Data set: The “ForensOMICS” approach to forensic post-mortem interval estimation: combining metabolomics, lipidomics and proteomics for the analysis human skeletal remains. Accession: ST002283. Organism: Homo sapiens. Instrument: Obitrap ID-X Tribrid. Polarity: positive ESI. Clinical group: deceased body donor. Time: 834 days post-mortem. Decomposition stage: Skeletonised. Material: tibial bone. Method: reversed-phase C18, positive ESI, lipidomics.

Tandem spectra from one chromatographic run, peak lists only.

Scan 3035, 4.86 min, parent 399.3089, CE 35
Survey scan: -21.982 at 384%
strong (>30%): 399.3078
weak (<5%): 362.7513 311.3396 296.2933 224.2352 165.8120 133.8438 101.0591 69.9439

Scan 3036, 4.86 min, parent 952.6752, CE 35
strong (>30%): 739.7587 514.3336 413.2062 239.8283 204.7944 164.1411 136.8408 126.9805

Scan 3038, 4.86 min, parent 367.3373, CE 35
strong (>30%): 367.3384 342.3192 220.8845 218.8052 191.9760 117.0911 98.9707 93.0416

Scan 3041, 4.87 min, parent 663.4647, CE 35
strong (>30%): 663.4670
medium (5-30%): 607.3927 495.2676 439.2054
weak (<5%): 551.3298 387.4221 383.1427 327.0784 298.1525 282.3463 198.0300 138.0703 86.8944

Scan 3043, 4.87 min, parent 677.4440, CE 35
strong (>30%): 677.4402 560.3628
medium (5-30%): 520.1406 511.3474 312.8946 282.2024

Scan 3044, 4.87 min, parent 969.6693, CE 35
strong (>30%): 969.6666
medium (5-30%): 755.4754 594.7167 218.2616 168.9441 145.1622 135.1367 132.9066 120.0894
weak (<5%): 101.0952

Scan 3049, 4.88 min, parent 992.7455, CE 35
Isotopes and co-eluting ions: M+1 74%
strong (>30%): 977.7089 598.5722 558.3271 512.2762 481.2312 320.1335 286.7775 274.2829 271.9106 269.8734 174.0762 119.0687

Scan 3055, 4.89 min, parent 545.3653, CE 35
strong (>30%): 545.3655
medium (5-30%): 324.7433 297.3093 292.9973 269.9059 133.1698

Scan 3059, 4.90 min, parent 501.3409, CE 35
strong (>30%): 501.3394
medium (5-30%): 496.9102 473.8105 368.3321 351.7287 273.1021 162.1791 130.0650 126.1039 122.1257 97.9187

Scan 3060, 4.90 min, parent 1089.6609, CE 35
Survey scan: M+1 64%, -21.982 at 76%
strong (>30%): 1089.6602
medium (5-30%): 942.5908 843.5214
weak (<5%): 1045.6376 896.5891 825.5145 793.3508 696.4726 681.9971 628.5118 604.2727 595.4078 481.5639 214.1401 212.2185 191.1139 121.0760 121.0717

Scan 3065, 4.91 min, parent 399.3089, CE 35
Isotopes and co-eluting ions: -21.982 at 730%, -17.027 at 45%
strong (>30%): 399.3088
medium (5-30%): 296.2964 127.0080 71.0855
weak (<5%): 135.0591 132.1398 67.9981 65.9269

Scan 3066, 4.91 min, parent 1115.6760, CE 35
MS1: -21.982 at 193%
strong (>30%): 1115.6754
medium (5-30%): 1103.1962 968.6101 922.5998 615.6258
weak (<5%): 404.3793 282.0325 275.7173 217.9459 165.9517 136.1496

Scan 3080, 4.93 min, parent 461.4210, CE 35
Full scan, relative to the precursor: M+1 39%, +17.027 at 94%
strong (>30%): 249.2268 89.0595 85.1011 71.0855

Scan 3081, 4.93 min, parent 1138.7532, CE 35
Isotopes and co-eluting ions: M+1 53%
strong (>30%): 867.6810 814.2966 681.8376 582.2897 563.2310 402.7469 259.9543 226.2237 219.9617 174.1656 129.1411 126.0855 120.0806
medium (5-30%): 107.9521

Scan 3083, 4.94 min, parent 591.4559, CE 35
strong (>30%): 591.4511 573.4415
medium (5-30%): 546.3499 510.1024 456.3946 322.3869 320.9261 317.8745 314.2190 272.9761 262.9510 137.0819 111.9629

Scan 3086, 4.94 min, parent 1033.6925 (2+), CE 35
strong (>30%): 596.3074 173.4573
medium (5-30%): 1033.6816 578.2970 550.3056 465.2126 403.2354 318.1453 173.4667
weak (<5%): 1224.4872 731.2855 568.3151 532.2933 506.2829 447.2025 300.1333 291.8134 166.7207

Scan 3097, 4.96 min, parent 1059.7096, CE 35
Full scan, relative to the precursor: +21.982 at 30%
strong (>30%): 596.3078 578.2970
medium (5-30%): 634.7978 478.0168 449.2399 431.2266 403.2337 376.3528 341.1962 336.1555 318.1450 215.0878 208.8775 207.1130 188.1442 132.9235 120.0804

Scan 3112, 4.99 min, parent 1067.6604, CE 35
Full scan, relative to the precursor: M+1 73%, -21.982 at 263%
strong (>30%): 997.6192 951.6168 884.5355 838.5317 737.4683
medium (5-30%): 947.0862 887.6736 864.9728 803.3940 769.9919 582.2909 573.3980 559.1788 545.7126 219.7607 147.9998 130.9948 122.1327

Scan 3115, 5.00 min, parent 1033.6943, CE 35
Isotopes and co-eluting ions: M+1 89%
strong (>30%): 596.3078 582.2921 578.2983
medium (5-30%): 978.9429 865.9722 818.4465 581.8659 564.2811 465.2136 431.2287 323.1779 318.1443 300.1341 263.1736 207.1126 203.2579 188.1431 120.0806

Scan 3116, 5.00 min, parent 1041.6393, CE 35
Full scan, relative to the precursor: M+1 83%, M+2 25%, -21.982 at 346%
strong (>30%): 1041.6365
medium (5-30%): 970.5982 924.5952 857.5154 710.4484
weak (<5%): 811.5090 805.1929 746.8954 702.7472 667.1722 664.4424 547.3860 419.2270 336.0409

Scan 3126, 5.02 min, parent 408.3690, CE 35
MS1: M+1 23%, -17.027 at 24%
strong (>30%): 223.9936 196.1258 195.1226 133.0861 125.1690 115.9779 89.0595 80.9477 65.9497

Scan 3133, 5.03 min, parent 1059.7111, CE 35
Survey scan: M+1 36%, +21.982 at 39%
strong (>30%): 596.3082 578.2984
medium (5-30%): 1059.7216 1026.0280 737.1074 711.6178 710.1051 582.2932 457.7313 403.2335 318.1447 312.8106 264.8243 240.1356 233.2122 157.8981 132.9298 120.0808

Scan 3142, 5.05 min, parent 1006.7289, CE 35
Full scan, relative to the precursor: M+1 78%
strong (>30%): 1006.7191 989.7014 963.7307 762.3536 559.3174 542.2950
medium (5-30%): 316.7966 275.1108 231.1941 155.9111

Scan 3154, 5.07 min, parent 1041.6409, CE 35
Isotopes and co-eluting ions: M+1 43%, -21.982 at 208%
strong (>30%): 1041.6376
medium (5-30%): 970.6030 924.5942 857.5186 811.5151 664.4443
weak (<5%): 710.4551 498.2398 327.0703 255.1754 183.8519 128.0634 127.0385 120.9181

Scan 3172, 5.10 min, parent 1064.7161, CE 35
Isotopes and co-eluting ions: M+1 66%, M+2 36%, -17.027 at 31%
strong (>30%): 1019.6633 991.6650 795.6046 670.4575 613.2899 525.4062 513.2682 507.3947 497.4115 479.3992 461.3907 305.1276 263.1151
medium (5-30%): 305.0533 212.0434 201.9653 159.0913 123.1190

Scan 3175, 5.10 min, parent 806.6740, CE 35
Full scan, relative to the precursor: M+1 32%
strong (>30%): 733.5863 547.0893 518.8596 473.7994 264.9310 231.1696 230.0106 132.1216 97.9168 90.8941 89.0595 87.0437

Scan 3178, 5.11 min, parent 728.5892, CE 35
strong (>30%): 630.4817 517.3983
medium (5-30%): 712.5666 699.5432 600.4744 584.4778 471.3924 402.6933 367.0236 283.9508 235.9991 191.1177 146.1471 131.0652 114.1113 89.0598

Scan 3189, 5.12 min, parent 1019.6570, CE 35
strong (>30%): 991.6619 848.7739 465.8098 434.9666 388.0300 288.9161 149.1805 137.8476 126.9472 109.8870

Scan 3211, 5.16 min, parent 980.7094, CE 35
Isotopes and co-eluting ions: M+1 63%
strong (>30%): 980.7102 850.1270 646.8566 590.1893 559.3177 544.6510 542.2953 258.9500 131.0513 127.1563 102.8953

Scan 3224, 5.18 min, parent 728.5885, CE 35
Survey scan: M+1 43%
strong (>30%): 630.4836 616.4672 517.3996 133.0861
medium (5-30%): 699.5373 557.4969 471.3948 265.1524 137.8862

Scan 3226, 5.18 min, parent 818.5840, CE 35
strong (>30%): 813.4616 772.5290 731.0554 492.7911 459.2289 387.0509 377.0445 352.6981 205.2002 133.0858 117.9909 89.0597
medium (5-30%): 94.0072

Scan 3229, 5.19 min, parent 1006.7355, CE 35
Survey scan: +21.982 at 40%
strong (>30%): 1006.7391 988.7249 559.3250 558.3248 540.3130
medium (5-30%): 797.2730 761.2606 612.4642 428.2330 223.7424 168.9996 158.2002 147.0467 136.9432 109.0459

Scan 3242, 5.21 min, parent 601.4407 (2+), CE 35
strong (>30%): 603.4923 497.3538 417.2595 173.4598 147.3572 133.0857
medium (5-30%): 603.4077 498.3563 416.2579 278.2531 208.7569 203.1049 178.1151 177.1120 147.3768 147.3686 147.3485 147.3390

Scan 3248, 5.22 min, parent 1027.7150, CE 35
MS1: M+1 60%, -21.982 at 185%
strong (>30%): 1027.7136
medium (5-30%): 983.6904
weak (<5%): 1009.7020 999.7139 955.6964 939.6608 874.4879 605.7071 534.2200 451.7109 354.1004 323.7600 256.1568 229.1356 214.9692 184.1147 160.1262 148.1877

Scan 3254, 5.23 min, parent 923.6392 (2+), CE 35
strong (>30%): 173.4595
medium (5-30%): 1373.6160 1159.3220 906.9856 906.8871 586.8832 573.5958 510.7575 448.2469 387.9267 384.6781 281.5763 266.5471 247.9859 247.1153 201.2220 177.1125

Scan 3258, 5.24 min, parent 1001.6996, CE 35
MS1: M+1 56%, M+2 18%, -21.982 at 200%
strong (>30%): 1001.6968
medium (5-30%): 957.6694
weak (<5%): 983.6827 939.6644 929.6757 898.3889 644.5272 627.5999 585.9807 368.9735 192.9831 148.1627 101.0214

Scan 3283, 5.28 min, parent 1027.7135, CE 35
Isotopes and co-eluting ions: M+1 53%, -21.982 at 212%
strong (>30%): 1027.7134
medium (5-30%): 983.6882
weak (<5%): 1009.7001 982.7231 965.6758 955.6906 636.6630 560.3315 528.4532 520.0359 501.5106 258.0801 214.1669 203.9480 186.9411 127.9968

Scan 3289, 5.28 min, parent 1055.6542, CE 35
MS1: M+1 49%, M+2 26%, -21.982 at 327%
strong (>30%): 1055.6554
medium (5-30%): 984.6183 938.6125 871.5341 825.5279
weak (<5%): 724.4658 678.4581 361.7219 270.3051 223.1208 205.2206 151.8516 121.0139 112.9166

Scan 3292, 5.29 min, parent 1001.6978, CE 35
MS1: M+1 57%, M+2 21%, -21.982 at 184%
strong (>30%): 984.6890 958.6746
medium (5-30%): 974.7106 930.6786 914.6516 817.4874 792.5164 486.0593 406.4632 350.7099 204.2268 193.0202 144.8338 135.9567 129.9278 107.8594

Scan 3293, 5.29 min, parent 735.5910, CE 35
strong (>30%): 537.5335 522.9927 507.5079 505.4265 504.4208 421.3270 251.8221 243.0079 231.1689 177.1118 122.0500 117.9938 89.0596 86.0963

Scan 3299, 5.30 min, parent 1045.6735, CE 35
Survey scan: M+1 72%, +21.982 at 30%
strong (>30%): 819.3685 782.3615 697.4736 552.4227 506.4200 505.4160 487.4035 332.6901 311.1411 210.9620 175.8383 159.0916 136.0754 103.0109

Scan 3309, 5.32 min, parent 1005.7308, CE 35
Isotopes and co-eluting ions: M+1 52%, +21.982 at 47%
strong (>30%): 1005.7251 987.7258 558.3247 540.3147
medium (5-30%): 681.1341 487.2299 445.1539 373.2730 260.1916 192.9395 114.0842 112.0756 98.0644 98.0416

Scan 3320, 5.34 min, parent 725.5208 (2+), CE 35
strong (>30%): 177.1117 173.4665 173.4570 133.0857
medium (5-30%): 1378.6421 944.8812 859.7238 727.4799 727.0234 473.4380 311.9553 257.6089 245.7347 243.6530 222.6624 221.1376 147.0981 134.0896

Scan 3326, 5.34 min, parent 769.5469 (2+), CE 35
strong (>30%): 656.4990 543.4131 177.1123 173.4657 173.4560 133.0859
medium (5-30%): 1535.1461 812.1694 761.0355 703.8546 487.0071 385.3699 353.2156 341.3425 265.1653 243.1516 221.1384 199.1248

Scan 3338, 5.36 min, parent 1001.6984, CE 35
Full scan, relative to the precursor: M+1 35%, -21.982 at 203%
strong (>30%): 1001.6964
medium (5-30%): 957.6707
weak (<5%): 983.4501 659.6441 310.3317 285.1237 276.8162 272.0254 199.0217 179.9522

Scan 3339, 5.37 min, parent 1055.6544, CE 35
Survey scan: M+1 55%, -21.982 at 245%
strong (>30%): 1055.6554
medium (5-30%): 984.6183 871.5341
weak (<5%): 938.6118 825.5276 694.5033 678.4608 657.7699 341.1236 334.2139 204.2577 166.9686 152.9233 144.1394 137.0145 135.0212 107.0101 103.9236

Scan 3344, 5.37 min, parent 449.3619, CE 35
strong (>30%): 449.3612 133.0858 89.0597 71.0852
medium (5-30%): 284.9114 153.0662 85.0229

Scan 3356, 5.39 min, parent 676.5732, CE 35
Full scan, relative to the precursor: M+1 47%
strong (>30%): 184.0734
medium (5-30%): 676.5761 185.0767 124.9997 86.0963
weak (<5%): 500.1484 467.7890 461.4151 414.1145 313.2667 202.0039 165.2006 160.9461 155.0708 85.1012

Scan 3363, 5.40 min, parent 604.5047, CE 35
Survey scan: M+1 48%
strong (>30%): 604.5045
weak (<5%): 586.4943 544.4717

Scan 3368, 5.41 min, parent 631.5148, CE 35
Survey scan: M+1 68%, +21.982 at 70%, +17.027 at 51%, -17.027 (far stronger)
strong (>30%): 480.7895 405.4088 399.9896 387.3986 341.1885 340.3017 155.0701 133.0858 130.0651 125.0955 123.1666 89.0594
medium (5-30%): 267.0528 99.0440 98.0665

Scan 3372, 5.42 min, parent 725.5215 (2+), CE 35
strong (>30%): 177.1119 173.4651 173.4555 133.0857
medium (5-30%): 727.6396 727.0258 429.6715 341.3441 331.5179 311.2370 218.5728 206.0481 167.4310 158.5795 149.5506 134.0892 133.0809 125.6508

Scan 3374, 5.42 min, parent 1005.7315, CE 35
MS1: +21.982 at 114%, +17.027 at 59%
strong (>30%): 1005.7319 987.7162 558.3250 540.3142
medium (5-30%): 929.2829 777.6381 680.2763 386.7630 200.0198 112.0755

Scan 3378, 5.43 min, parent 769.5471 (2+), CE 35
strong (>30%): 656.4976 543.4131 173.4577 133.0857
medium (5-30%): 1129.9384 739.5702 657.5005 655.5132 626.4860 610.4929 544.4164 513.4045 497.4062 341.3410 279.1669 221.1382 177.1119 173.4668

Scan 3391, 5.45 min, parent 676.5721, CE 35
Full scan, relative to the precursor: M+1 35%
strong (>30%): 184.0732
medium (5-30%): 676.5743 582.6088 454.9059 340.7127 320.1431 271.7373 185.0766 178.8075

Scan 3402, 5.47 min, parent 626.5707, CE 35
strong (>30%): 579.9934 513.1449 283.2634 263.2359 254.8848 225.9220 133.0859 89.0596

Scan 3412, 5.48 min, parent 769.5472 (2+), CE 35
strong (>30%): 656.4979 543.4130 177.1119 173.4591 133.0856
medium (5-30%): 1439.9343 1180.7252 947.3257 761.5353 739.5729 657.5041 626.4859 497.4087 385.3682 341.3417 283.1758 221.1384 175.0958

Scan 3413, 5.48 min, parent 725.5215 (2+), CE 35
strong (>30%): 177.1119 173.4662 173.4570 133.0858
medium (5-30%): 1332.4055 1257.9110 1182.9913 1126.8225 909.1125 717.5067 537.4865 386.3697 353.2186 341.3423 221.1384 199.1254 178.1150 134.0891

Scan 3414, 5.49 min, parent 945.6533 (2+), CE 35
strong (>30%): 173.4590
medium (5-30%): 1650.5708 826.1434 441.7284 399.5556 396.2993 353.8127 290.1650 266.2993 230.6649 224.2028 200.2370 194.1971 190.4688 168.7141 158.5571

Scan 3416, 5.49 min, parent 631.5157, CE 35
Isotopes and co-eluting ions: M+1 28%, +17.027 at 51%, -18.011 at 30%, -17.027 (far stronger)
strong (>30%): 481.9136 471.0483 340.3008 177.1122 133.0859 130.0648 89.0595
medium (5-30%): 261.7869 207.8363 199.9227 176.1432 155.0710

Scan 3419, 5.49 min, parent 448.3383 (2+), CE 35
strong (>30%): 173.4591
medium (5-30%): 723.5700 597.9440 469.3788 469.1142 431.3837 369.6498 274.5970 177.1121 155.7186 147.0206 133.0858 120.6005 119.2186 117.3064 111.8819 110.1711 110.0020

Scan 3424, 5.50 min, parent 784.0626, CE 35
strong (>30%): 615.7180 580.1436 530.4571 513.4539 89.0595
medium (5-30%): 578.2687 440.8498 315.0421 189.0544 149.0514

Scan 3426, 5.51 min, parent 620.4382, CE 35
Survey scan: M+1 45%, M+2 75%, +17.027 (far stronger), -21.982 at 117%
strong (>30%): 620.4412 603.4099 133.0857 89.0596
medium (5-30%): 277.2172 246.2361 233.1897 160.0340 147.0805 145.9796 89.1141

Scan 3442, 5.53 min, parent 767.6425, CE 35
strong (>30%): 722.5871 609.5018 450.4131 245.1860 86.0962
medium (5-30%): 694.5935 478.4091 391.6566 389.8285 373.1499 246.1891 238.0932 199.1807 160.0352 128.0694 126.0156 109.8758 87.0997

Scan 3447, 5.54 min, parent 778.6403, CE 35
strong (>30%): 739.9462 733.5893 730.8144 708.7120 682.1464 634.5163 480.8841 305.0982 236.8008 221.1376 217.1543 177.1125 133.0859 89.0595 87.0438 86.0963

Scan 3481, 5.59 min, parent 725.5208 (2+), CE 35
strong (>30%): 177.1120 173.4654 173.4551 133.0857
medium (5-30%): 988.1635 727.0244 403.2364 342.3244 258.2785 221.1385 217.9531 210.4947 184.0732 173.4505 154.6007 148.3667 134.0892

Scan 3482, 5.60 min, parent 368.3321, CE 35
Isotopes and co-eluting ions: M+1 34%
strong (>30%): 368.3318 130.0649
weak (<5%): 315.3243 143.0876 94.0791

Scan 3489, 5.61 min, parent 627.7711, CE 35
strong (>30%): 466.0706 379.8077 328.0362 285.0089 225.0430 201.8287 178.9533 177.1123 153.8215 144.9864 133.0859 89.0595

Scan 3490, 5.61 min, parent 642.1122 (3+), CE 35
strong (>30%): 173.4606
medium (5-30%): 885.0074 862.7537 792.3039 446.9137 413.0139 360.5422 297.9838 244.2201 241.2162 236.9588 221.1384 194.0551 177.1120 168.5056

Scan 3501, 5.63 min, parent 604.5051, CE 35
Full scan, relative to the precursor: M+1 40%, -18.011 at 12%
strong (>30%): 604.5044
weak (<5%): 586.4934 544.4734 526.4615

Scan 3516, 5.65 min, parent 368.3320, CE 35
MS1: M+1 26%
strong (>30%): 368.3320 130.0650

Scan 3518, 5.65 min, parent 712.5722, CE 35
strong (>30%): 501.4710 137.0605
medium (5-30%): 525.4708 519.4813 161.0607 133.0868 89.0602
weak (<5%): 655.3419 627.4998 518.9742 396.8380 379.9666 284.6869 177.1132 145.0104 108.9024 90.0635 87.0445

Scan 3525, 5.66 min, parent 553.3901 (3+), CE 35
strong (>30%): 553.3895 313.1807
medium (5-30%): 173.4580
weak (<5%): 1105.1268 815.4896 536.4581 403.6205 361.2477 299.8048 263.1985 223.8068 221.1379 207.6369 183.7566 177.1120 173.4676

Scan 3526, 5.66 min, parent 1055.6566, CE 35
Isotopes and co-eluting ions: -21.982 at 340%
strong (>30%): 1055.6548
medium (5-30%): 984.6175 938.6135 871.5327
weak (<5%): 825.5314 724.4681 706.1763 696.8119 561.4013 550.3599 239.9883 128.9760 113.1292 104.8712

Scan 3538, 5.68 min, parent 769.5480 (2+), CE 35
strong (>30%): 177.1120 173.4613 133.0857
medium (5-30%): 761.5365 397.2425 385.3678 355.7913 353.2176 341.3420 309.1899 283.1746 265.1649 251.6644 221.1381 199.1242 175.0965 147.3592 131.0700
